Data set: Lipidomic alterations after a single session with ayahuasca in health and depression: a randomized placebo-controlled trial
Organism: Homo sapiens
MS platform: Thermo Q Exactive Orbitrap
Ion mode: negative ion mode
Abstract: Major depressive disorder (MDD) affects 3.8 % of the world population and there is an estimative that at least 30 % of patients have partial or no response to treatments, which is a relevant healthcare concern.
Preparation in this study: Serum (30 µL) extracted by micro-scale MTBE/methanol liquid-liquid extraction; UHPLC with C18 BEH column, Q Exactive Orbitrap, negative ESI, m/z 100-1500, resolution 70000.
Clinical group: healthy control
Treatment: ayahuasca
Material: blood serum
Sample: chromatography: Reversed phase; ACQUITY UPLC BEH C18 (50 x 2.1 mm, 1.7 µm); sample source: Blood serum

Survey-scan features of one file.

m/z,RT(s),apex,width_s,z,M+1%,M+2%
431.2282,45,1.0e5,12,-,-,-
283.1551,45,8.0e4,18,-,-,-
121.9441,46,4.5e5,7,-,-,-
230.0167,46,4.0e5,3,-,-,-
167.8367,46,3.7e5,5,-,-,-
234.8592,46,3.7e5,4,-,-,-
136.8632,46,3.4e5,5,-,-,-
168.0185,46,3.3e5,4,-,-,-
201.0769,46,3.3e5,5,-,-,-
236.8562,46,3.2e5,4,-,-,-
129.0194,46,3.0e5,6,-,-,-
162.9029,46,2.8e5,4,-,-,-
425.0534,46,2.4e5,6,-,-,-
156.9158,46,2.3e5,3,-,-,-
132.9543,46,2.3e5,4,-,-,-
144.9620,46,2.2e5,4,-,-,-
202.9970,46,2.2e5,4,-,-,-
294.8149,46,2.1e5,4,-,-,-
130.9619,46,2.1e5,4,-,-,-
292.8179,46,2.1e5,4,-,-,-
174.9374,46,2.1e5,3,-,-,-
182.9301,46,1.9e5,3,-,-,-
352.7735,46,1.9e5,4,-,-,-
135.8947,46,1.8e5,4,-,-,-
144.8696,46,1.7e5,3,-,-,-
217.0717,46,1.7e5,5,-,-,-
164.8999,46,1.7e5,4,-,-,-
174.0407,46,1.7e5,3,-,-,-
212.8773,46,1.6e5,4,-,-,-
232.9946,46,1.5e5,4,-,-,-
259.0281,46,1.5e5,4,-,-,-
203.0562,46,1.5e5,6,-,-,-
200.0024,46,1.5e5,3,-,-,-
656.1258,46,1.4e5,3,-,-,-
410.7315,46,1.4e5,4,-,-,-
468.6908,46,1.4e5,4,-,-,-
792.5321,46,1.4e5,4,-,-,-
259.0825,46,1.3e5,6,-,-,-
139.0070,46,1.3e5,4,-,-,-
350.7763,46,1.2e5,4,-,-,-
212.8392,46,1.2e5,4,-,-,-
170.9847,46,9.9e4,4,-,-,-
330.7537,46,9.1e4,4,-,-,-
153.0193,46,9.1e4,6,-,-,-
219.0510,46,9.1e4,4,-,-,-
275.1137,46,8.6e4,4,-,-,-
199.0612,46,8.3e4,3,-,-,-
195.1026,46,8.3e4,7,-,-,-
266.8040,46,4.7e5,4,-,-,-
270.7980,46,4.3e5,4,-,-,-
150.8866,46,4.3e5,4,-,-,-
188.0353,46,4.3e5,5,-,-,-
192.9586,46,4.0e5,5,-,-,-
263.1038,46,3.8e5,3,-,-,-
245.1029,46,3.7e5,5,-,-,-
241.0353,46,3.6e5,4,-,-,-
612.4118,46,3.4e5,3,-,-,-
555.8698,46,3.1e5,4,2,53,-
173.0455,46,2.9e5,4,-,-,-
231.0874,46,2.6e5,5,-,-,-
147.0299,46,2.5e5,5,-,-,-
189.0406,46,2.4e5,4,-,-,-
273.1345,46,2.4e5,5,-,-,-
326.7592,46,2.1e5,4,-,-,-
203.0925,46,2.1e5,4,-,-,-
999.6648,46,2.1e5,4,-,-,-
668.9540,46,2.0e5,4,-,-,-
176.9006,46,2.0e5,5,-,-,-
215.1287,46,1.9e5,7,-,-,-
157.0505,46,1.8e5,5,-,-,-
257.1032,46,1.7e5,5,-,-,-
417.0828,46,1.7e5,4,-,-,-
154.8808,46,1.7e5,4,-,-,-
217.1081,46,1.7e5,5,-,-,-
159.0298,46,1.6e5,5,-,-,-
273.0982,46,1.5e5,4,-,-,-
384.7183,46,1.5e5,4,-,-,-
220.9414,46,1.5e5,4,-,-,-
229.0716,46,1.4e5,3,-,-,-
229.1080,46,1.4e5,7,-,-,-
245.0664,46,1.4e5,7,-,-,-
243.0873,46,1.4e5,6,-,-,-
289.1292,46,1.3e5,4,-,-,-
219.0874,46,1.3e5,4,-,-,-
133.9918,46,1.3e5,4,-,-,-
143.0349,46,1.3e5,7,-,-,-
168.9142,46,1.2e5,4,-,-,-
386.7151,46,1.2e5,4,-,-,-
427.0504,46,1.1e5,5,-,-,-
183.0047,46,1.1e5,5,-,-,-
177.0405,46,1.1e5,4,-,-,-
197.0204,46,1.1e5,5,-,-,-
201.0405,46,1.1e5,4,-,-,-
325.2016,46,1.1e5,4,-,-,-
287.1138,46,1.1e5,4,-,-,-
285.1345,46,1.0e5,13,-,-,-
197.8081,46,9.8e4,3,-,-,-
221.0666,46,9.2e4,6,-,-,-
319.1398,46,8.9e4,4,-,-,-
241.0720,46,8.6e4,6,-,-,-
